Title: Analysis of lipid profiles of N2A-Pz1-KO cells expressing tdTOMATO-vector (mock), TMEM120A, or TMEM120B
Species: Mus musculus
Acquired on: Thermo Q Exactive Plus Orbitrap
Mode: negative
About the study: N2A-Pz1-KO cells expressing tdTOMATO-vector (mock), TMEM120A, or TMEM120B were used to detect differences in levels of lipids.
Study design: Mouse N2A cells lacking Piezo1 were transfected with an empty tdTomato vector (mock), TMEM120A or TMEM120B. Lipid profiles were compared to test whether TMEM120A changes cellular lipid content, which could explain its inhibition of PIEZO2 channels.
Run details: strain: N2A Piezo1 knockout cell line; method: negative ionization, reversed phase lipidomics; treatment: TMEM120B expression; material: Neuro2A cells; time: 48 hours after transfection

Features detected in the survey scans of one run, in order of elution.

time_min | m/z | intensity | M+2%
12.91 | 457.4261 | 6.9e4 | -
12.91 | 661.4639 | 6.0e4 | -
12.91 | 832.5327 | 6.0e4 | -
12.91 | 417.3269 | 5.8e4 | -
12.92 | 1050.5614 | 1.5e5 | -
12.92 | 732.5277 | 1.1e5 | -
12.92 | 288.9977 | 5.1e4 | -
12.93 | 832.5132 | 2.7e5 | -
12.93 | 418.3233 | 1.6e5 | -
12.93 | 595.5669 | 1.1e5 | -
12.93 | 316.2538 | 6.8e4 | -
12.93 | 826.5707 | 5.9e4 | -
12.93 | 271.2279 | 5.4e4 | -
12.93 | 357.3009 | 5.3e4 | -
12.94 | 347.2720 | 9.3e4 | -
12.94 | 475.3015 | 9.1e4 | -
12.94 | 734.4773 | 8.9e4 | -
12.94 | 609.9020 | 7.4e4 | -
12.94 | 293.1792 | 6.6e4 | -
12.94 | 472.4451 | 5.2e4 | -
12.95 | 416.3235 | 3.2e5 | -
12.95 | 722.5350 | 2.5e5 | -
12.95 | 627.5682 | 2.4e5 | -
12.95 | 845.5584 | 1.5e5 | -
12.95 | 371.3165 | 1.5e5 | -
12.95 | 267.1437 | 8.8e4 | -
12.95 | 1135.7117 | 7.9e4 | -
12.95 | 628.4601 | 7.2e4 | -
12.95 | 791.5562 | 7.1e4 | -
12.95 | 629.4634 | 6.2e4 | -
12.95 | 412.2856 | 6.0e4 | -
12.95 | 482.2544 | 5.9e4 | -
12.96 | 797.5357 | 3.5e5 | -
12.96 | 857.5183 | 3.3e5 | -
12.96 | 499.4002 | 3.0e5 | -
12.96 | 707.5244 | 2.8e5 | 13
12.96 | 920.6335 | 2.7e5 | 20
12.96 | 375.3086 | 1.6e5 | -
12.96 | 660.4604 | 1.4e5 | -
12.96 | 993.5725 | 1.3e5 | -
12.96 | 825.5678 | 1.0e5 | -
12.96 | 623.5987 | 9.6e4 | -
12.96 | 903.5600 | 7.4e4 | -
12.96 | 415.3598 | 6.3e4 | -
12.96 | 554.4791 | 6.0e4 | -
12.96 | 890.5166 | 6.0e4 | -
12.96 | 822.5877 | 5.0e4 | -
12.96 | 204.9403 | 4.9e4 | -
12.96 | 233.0817 | 4.8e4 | -
12.96 | 551.5404 | 4.8e4 | -
12.96 | 1002.6370 | 4.8e4 | -
12.96 | 473.3836 | 1.6e5 | -
12.96 | 748.4433 | 1.2e5 | -
12.96 | 693.4555 | 1.1e5 | -
12.96 | 860.6123 | 9.5e4 | -
12.96 | 433.3322 | 7.9e4 | -
12.96 | 343.2660 | 5.2e4 | -
12.97 | 407.2834 | 1.9e5 | -
12.97 | 710.4774 | 1.6e5 | -
12.97 | 852.5644 | 7.3e4 | -
12.97 | 796.5129 | 6.5e4 | -
12.97 | 467.3029 | 6.3e4 | -
12.97 | 232.0489 | 6.1e4 | -
12.98 | 848.5484 | 2.3e5 | -
12.98 | 824.5465 | 2.0e5 | -
12.98 | 471.4417 | 1.6e5 | -
12.98 | 857.5561 | 1.3e5 | -
12.98 | 421.2989 | 9.0e4 | -
12.98 | 794.5357 | 7.8e4 | -
12.98 | 432.3401 | 7.4e4 | -
12.98 | 848.6059 | 5.6e4 | -
12.99 | 227.0540 | 3.5e5 | -
12.99 | 372.3164 | 3.0e5 | -
12.99 | 692.4521 | 2.3e5 | -
12.99 | 870.5514 | 2.2e5 | -
12.99 | 736.4779 | 1.5e5 | -
12.99 | 948.5835 | 1.4e5 | -
12.99 | 500.4035 | 1.1e5 | -
12.99 | 959.5292 | 1.0e5 | -
12.99 | 459.3668 | 8.5e4 | -
12.99 | 650.4036 | 6.6e4 | -
12.99 | 748.9450 | 6.6e4 | -
12.99 | 729.4696 | 5.8e4 | -
12.99 | 427.3600 | 5.4e4 | -
13.00 | 883.5711 | 9.8e4 | -
13.00 | 755.4873 | 8.2e4 | -
13.00 | 940.5329 | 7.7e4 | -
13.00 | 472.3861 | 7.5e4 | -
13.00 | 471.3669 | 7.0e4 | -
13.00 | 757.5417 | 6.7e4 | -
13.00 | 891.5199 | 5.2e4 | -
13.01 | 479.3226 | 9.4e4 | -
13.01 | 1107.6921 | 4.9e4 | -
13.02 | 255.1602 | 7.1e4 | -
13.02 | 711.4808 | 6.4e4 | -
13.02 | 1014.8690 | 6.3e4 | -
13.02 | 868.6312 | 6.0e4 | -
13.02 | 732.4827 | 5.8e4 | -
13.02 | 649.6138 | 4.8e4 | -
13.03 | 339.3177 | 3.2e5 | -
13.03 | 764.5601 | 1.9e5 | -
13.03 | 444.3389 | 8.5e4 | -
13.03 | 487.3598 | 7.5e4 | -
13.03 | 389.3079 | 6.3e4 | -
13.03 | 1136.7150 | 5.7e4 | -
13.03 | 409.3110 | 1.5e5 | -
13.03 | 579.5356 | 1.3e5 | -
13.03 | 747.9419 | 1.1e5 | -
13.03 | 770.5362 | 8.9e4 | -
13.03 | 373.2878 | 7.4e4 | -
13.03 | 449.3612 | 6.6e4 | -
13.03 | 858.5567 | 6.3e4 | -
13.04 | 737.5378 | 3.9e5 | -
13.04 | 686.4778 | 3.1e5 | -
13.04 | 895.5728 | 2.2e5 | -
13.04 | 839.5653 | 1.9e5 | -
13.04 | 429.3756 | 1.6e5 | -
13.04 | 760.9492 | 1.1e5 | -
13.04 | 1013.8664 | 8.7e4 | -
13.04 | 832.3253 | 8.0e4 | -
13.04 | 534.3410 | 5.5e4 | -
13.04 | 299.2227 | 5.2e4 | -
13.05 | 419.3141 | 3.5e5 | -
13.05 | 899.5674 | 2.5e5 | -
13.05 | 398.3320 | 1.3e5 | -
13.05 | 257.2396 | 1.1e5 | -
13.05 | 433.2990 | 1.0e5 | -
13.05 | 985.8355 | 8.7e4 | -
13.05 | 697.4825 | 8.3e4 | -
13.05 | 668.6559 | 5.5e4 | -
13.05 | 283.2279 | 5.4e4 | -
13.05 | 610.5054 | 5.4e4 | -
13.06 | 687.5343 | 2.0e5 | -
13.06 | 925.5896 | 1.9e5 | -
13.06 | 1039.8811 | 8.2e4 | -
13.07 | 442.3392 | 1.9e5 | -
13.07 | 819.5410 | 5.1e4 | -
13.07 | 580.5391 | 5.1e4 | -
13.08 | 806.5569 | 2.5e5 | -
13.08 | 760.4958 | 1.4e5 | -
13.08 | 900.5716 | 1.3e5 | -
13.08 | 739.5338 | 1.2e5 | -
13.08 | 687.5465 | 1.0e5 | -
13.08 | 891.5803 | 8.5e4 | -
13.08 | 953.5776 | 7.8e4 | -
13.08 | 905.6024 | 7.2e4 | -
13.08 | 957.5722 | 5.3e4 | -
13.09 | 383.3529 | 2.7e5 | -
13.09 | 708.4469 | 2.3e5 | -
13.09 | 549.5245 | 1.3e5 | -
13.09 | 409.3686 | 9.7e4 | -
13.09 | 401.3243 | 8.4e4 | -
13.09 | 528.4265 | 6.6e4 | -
13.09 | 580.4945 | 5.6e4 | -
13.09 | 832.5327 | 5.5e4 | -
13.10 | 949.5872 | 6.8e4 | -
13.10 | 1040.8848 | 6.1e4 | -
13.10 | 513.3582 | 5.8e4 | -
13.10 | 937.5832 | 5.1e4 | -
13.10 | 241.1809 | 5.0e4 | -
13.11 | 751.5346 | 1.7e5 | -
13.11 | 709.4503 | 9.9e4 | -
13.11 | 840.5700 | 8.1e4 | -
13.11 | 369.3645 | 6.2e4 | -
13.11 | 1133.7058 | 5.5e4 | -
13.11 | 225.1496 | 5.3e4 | -
13.11 | 718.4675 | 4.9e4 | -
13.12 | 740.5013 | 3.4e5 | 39
13.12 | 690.4961 | 1.0e5 | -
13.12 | 988.7984 | 6.5e4 | -
13.12 | 822.5048 | 5.0e4 | -
13.13 | 826.6099 | 2.1e5 | -
13.13 | 401.3442 | 6.7e4 | -
13.13 | 441.0694 | 5.4e4 | -
13.14 | 768.5247 | 1.5e5 | -
13.14 | 906.6074 | 1.3e5 | -
13.14 | 928.5525 | 1.2e5 | -
13.14 | 749.5559 | 1.2e5 | -
13.14 | 878.5787 | 6.6e4 | -
13.14 | 781.5026 | 6.2e4 | -
13.14 | 425.3443 | 6.0e4 | -
13.14 | 467.0057 | 5.2e4 | -
13.15 | 851.5675 | 8.7e4 | -
13.15 | 690.5094 | 8.7e4 | -
13.15 | 390.2920 | 5.1e4 | -
13.16 | 364.3300 | 3.9e5 | -
13.16 | 820.5530 | 1.7e5 | -
13.16 | 908.5650 | 5.7e4 | -
13.16 | 1027.5736 | 5.4e4 | -
13.16 | 690.4364 | 1.1e5 | -
13.16 | 1191.7733 | 8.9e4 | -
13.16 | 659.5129 | 5.2e4 | -
13.16 | 651.9483 | 4.9e4 | -
13.17 | 694.5042 | 2.6e5 | -
13.17 | 947.5788 | 1.1e5 | -
13.17 | 929.5562 | 7.0e4 | -
13.17 | 934.2984 | 6.7e4 | -
13.17 | 734.4622 | 5.9e4 | -
13.17 | 201.1132 | 5.2e4 | -
13.18 | 897.5889 | 2.6e5 | -
13.18 | 460.3299 | 2.1e5 | -
13.18 | 250.1448 | 1.5e5 | -
13.18 | 773.5554 | 1.4e5 | -
13.18 | 725.5038 | 9.8e4 | -
13.18 | 969.6129 | 6.2e4 | -
13.18 | 772.6110 | 5.9e4 | -
13.18 | 698.5588 | 5.4e4 | -
13.19 | 700.5021 | 3.3e5 | -
13.19 | 733.5396 | 1.6e5 | 31
13.19 | 878.6592 | 1.4e5 | -
13.19 | 892.5322 | 1.0e5 | -
13.19 | 622.3727 | 7.6e4 | -
13.19 | 916.5914 | 6.5e4 | -
13.20 | 257.2396 | 7.8e4 | -
13.20 | 288.9977 | 6.7e4 | -
13.20 | 797.5543 | 6.5e4 | -
13.20 | 234.9758 | 5.7e4 | -
13.20 | 894.6010 | 5.6e4 | -
13.20 | 833.5760 | 5.6e4 | -
13.20 | 469.3512 | 5.3e4 | -
13.21 | 544.4498 | 1.9e5 | -
13.21 | 827.5820 | 1.2e5 | -
13.21 | 795.6487 | 1.1e5 | -
13.21 | 801.5498 | 7.3e4 | -
13.21 | 225.1496 | 6.8e4 | -
13.21 | 453.3946 | 6.5e4 | -
13.21 | 253.1446 | 6.5e4 | -
13.21 | 717.5197 | 5.8e4 | -
13.21 | 229.1444 | 5.6e4 | -
13.21 | 827.6126 | 5.6e4 | -
13.22 | 901.5835 | 3.1e5 | -
13.22 | 724.5016 | 2.8e5 | -
13.22 | 425.3636 | 2.0e5 | -
13.22 | 858.5546 | 7.6e4 | -
13.22 | 211.1340 | 7.2e4 | -
13.22 | 742.3354 | 6.9e4 | -
13.22 | 508.4729 | 6.2e4 | -
13.22 | 737.4965 | 2.9e5 | -
13.22 | 772.5522 | 2.4e5 | -
13.22 | 716.5069 | 1.5e5 | -
13.22 | 796.5515 | 1.3e5 | -
13.22 | 634.4900 | 1.1e5 | -
13.22 | 1014.8137 | 7.7e4 | -
13.22 | 241.1446 | 7.0e4 | -
13.22 | 782.6403 | 6.5e4 | -
13.22 | 365.3333 | 6.0e4 | -
13.22 | 630.5107 | 5.4e4 | -
13.23 | 572.4724 | 1.4e5 | -
13.23 | 412.2856 | 1.1e5 | -
13.23 | 720.5193 | 1.0e5 | -
13.23 | 786.5116 | 7.3e4 | -
13.23 | 746.3470 | 5.7e4 | -
13.23 | 478.3182 | 5.5e4 | -
13.23 | 318.9045 | 5.2e4 | -
13.23 | 412.3796 | 4.8e4 | -
13.24 | 592.4345 | 6.4e4 | -
13.25 | 767.5218 | 3.4e5 | -
13.25 | 722.5353 | 1.6e5 | -
13.25 | 570.5011 | 1.1e5 | -
13.25 | 432.8677 | 8.9e4 | -
13.25 | 515.3889 | 8.5e4 | -
13.25 | 606.3774 | 6.3e4 | -
13.25 | 1102.2177 | 6.3e4 | -
13.26 | 874.5729 | 2.8e5 | -
13.26 | 662.4761 | 2.1e5 | -
13.26 | 764.6045 | 1.9e5 | -
13.26 | 794.5738 | 1.5e5 | -
13.26 | 387.3285 | 9.6e4 | -
13.26 | 1116.2283 | 6.9e4 | -
13.26 | 470.4214 | 6.6e4 | -
13.26 | 687.4984 | 6.3e4 | -
13.26 | 544.9659 | 5.3e4 | -
13.26 | 467.4468 | 5.2e4 | -
13.27 | 633.4865 | 2.6e5 | -
13.27 | 1114.7231 | 1.7e5 | -
13.27 | 860.5459 | 1.3e5 | -
13.27 | 716.5250 | 1.2e5 | 31
13.27 | 759.5570 | 1.2e5 | -
13.27 | 934.5810 | 7.1e4 | -
13.27 | 1109.7071 | 5.6e4 | -
13.28 | 794.5410 | 2.1e5 | -
13.28 | 972.5914 | 1.9e5 | -
13.28 | 804.5684 | 1.1e5 | -
13.28 | 678.4730 | 5.9e4 | -
13.28 | 473.2824 | 5.8e4 | -
13.28 | 721.5229 | 5.0e4 | -
13.28 | 954.5703 | 1.3e5 | -
13.28 | 289.0306 | 5.1e4 | -
13.29 | 663.4797 | 9.3e4 | -
13.29 | 794.5931 | 5.8e4 | -
13.30 | 971.5881 | 3.1e5 | -
13.30 | 763.6005 | 2.8e5 | -
13.30 | 534.0000 | 1.2e5 | -
13.30 | 660.5052 | 1.2e5 | -
13.30 | 713.4969 | 9.5e4 | -
13.30 | 1129.2355 | 8.3e4 | -
13.30 | 632.3931 | 5.1e4 | -
13.30 | 1102.7188 | 4.8e4 | -
13.30 | 648.3883 | 4.8e4 | -
13.31 | 351.3266 | 3.2e5 | -
13.31 | 769.5191 | 8.8e4 | -
13.31 | 233.0452 | 7.0e4 | -
13.31 | 285.9998 | 5.0e4 | -
13.32 | 852.6267 | 1.3e5 | -
13.32 | 774.5372 | 9.0e4 | -
13.32 | 795.5420 | 7.0e4 | -
13.33 | 775.5989 | 3.1e5 | -
13.33 | 873.5891 | 2.7e5 | -
13.33 | 877.5843 | 2.2e5 | -
13.33 | 1127.7304 | 1.6e5 | -
13.33 | 656.5257 | 8.7e4 | -
13.33 | 204.9403 | 5.8e4 | -
13.33 | 776.2640 | 5.1e4 | -
13.33 | 267.2329 | 4.8e4 | -
13.34 | 762.9603 | 2.5e5 | -
13.34 | 352.3300 | 8.2e4 | -
13.34 | 955.5741 | 7.0e4 | -
13.34 | 874.3375 | 6.5e4 | -
13.34 | 848.5228 | 5.7e4 | -
13.34 | 467.3027 | 5.4e4 | -
13.34 | 239.0950 | 5.2e4 | -
13.35 | 852.6007 | 2.7e5 | -
13.35 | 659.5017 | 2.4e5 | -
13.35 | 768.5144 | 1.4e5 | -
13.35 | 580.4944 | 5.9e4 | -
13.35 | 875.5419 | 4.9e4 | -
13.35 | 712.4933 | 2.2e5 | -
13.35 | 284.2594 | 1.0e5 | -
13.35 | 860.5670 | 8.0e4 | -
13.35 | 793.2882 | 7.4e4 | -
13.35 | 933.1308 | 7.3e4 | -
13.35 | 788.9771 | 6.3e4 | -
13.35 | 213.1496 | 5.9e4 | -
13.35 | 1015.8170 | 5.6e4 | -
13.35 | 789.8518 | 5.0e4 | -
13.36 | 650.4400 | 1.4e5 | -
13.36 | 769.2354 | 1.3e5 | -
13.36 | 1140.7380 | 1.1e5 | -
13.36 | 820.6088 | 6.2e4 | -
13.37 | 980.5859 | 1.0e5 | -
13.37 | 651.9483 | 6.5e4 | -
13.37 | 232.0488 | 5.5e4 | -
13.38 | 1135.7222 | 1.8e5 | -
13.38 | 770.4981 | 1.1e5 | -
13.38 | 713.5127 | 4.9e4 | -
13.38 | 239.0956 | 4.8e4 | -
13.39 | 483.3478 | 1.1e5 | -
13.40 | 691.5023 | 6.8e4 | -
13.40 | 839.6245 | 5.9e4 | -
13.40 | 986.4994 | 5.0e4 | -
13.40 | 327.1804 | 4.8e4 | -
13.41 | 877.6396 | 2.0e5 | -
13.41 | 676.5020 | 1.2e5 | -
13.41 | 239.0597 | 1.1e5 | -
13.41 | 832.5698 | 2.5e5 | -
13.41 | 596.5166 | 1.9e5 | -
13.41 | 846.3429 | 1.9e5 | -
13.41 | 888.3532 | 1.0e5 | -
13.41 | 736.5590 | 9.4e4 | -
13.41 | 1141.2398 | 8.5e4 | -
13.41 | 768.2942 | 8.1e4 | -
13.41 | 253.1445 | 5.8e4 | -
13.41 | 265.0482 | 5.1e4 | -
13.42 | 922.5813 | 1.5e5 | -
13.42 | 776.5743 | 1.3e5 | -
13.42 | 900.6358 | 1.1e5 | -
13.42 | 534.4886 | 7.2e4 | -
13.43 | 876.6364 | 3.6e5 | -
13.43 | 893.6257 | 3.6e5 | -
13.43 | 545.3842 | 1.1e5 | -
13.43 | 612.5211 | 7.4e4 | -
13.43 | 292.0250 | 6.9e4 | -
13.43 | 206.0070 | 6.1e4 | -
13.43 | 754.5466 | 5.2e4 | -
13.43 | 523.0204 | 4.8e4 | -
13.44 | 819.5524 | 2.7e5 | -
13.44 | 675.4989 | 2.4e5 | -
13.44 | 823.5706 | 1.5e5 | -
13.44 | 812.5855 | 1.2e5 | -
13.44 | 293.1757 | 1.1e5 | -
13.44 | 798.6094 | 9.7e4 | -
13.44 | 844.5146 | 8.7e4 | -
13.44 | 624.4847 | 6.4e4 | -
13.44 | 849.3175 | 5.6e4 | -
13.45 | 764.5160 | 3.8e5 | -
13.45 | 792.5346 | 3.0e5 | -
13.45 | 572.4627 | 2.7e5 | -
13.45 | 703.5204 | 1.8e5 | -
13.45 | 833.5730 | 1.1e5 | -
13.45 | 797.5165 | 1.1e5 | -
13.45 | 233.0452 | 9.5e4 | -
13.45 | 946.1411 | 8.3e4 | -
13.46 | 903.5990 | 2.7e5 | -
13.46 | 879.5981 | 2.0e5 | -
13.46 | 467.2438 | 1.3e5 | -
13.46 | 1162.7407 | 1.3e5 | -
13.46 | 720.4829 | 1.2e5 | -
13.46 | 865.3122 | 1.0e5 | -
13.46 | 755.9574 | 9.8e4 | -
13.46 | 293.1792 | 9.1e4 | -
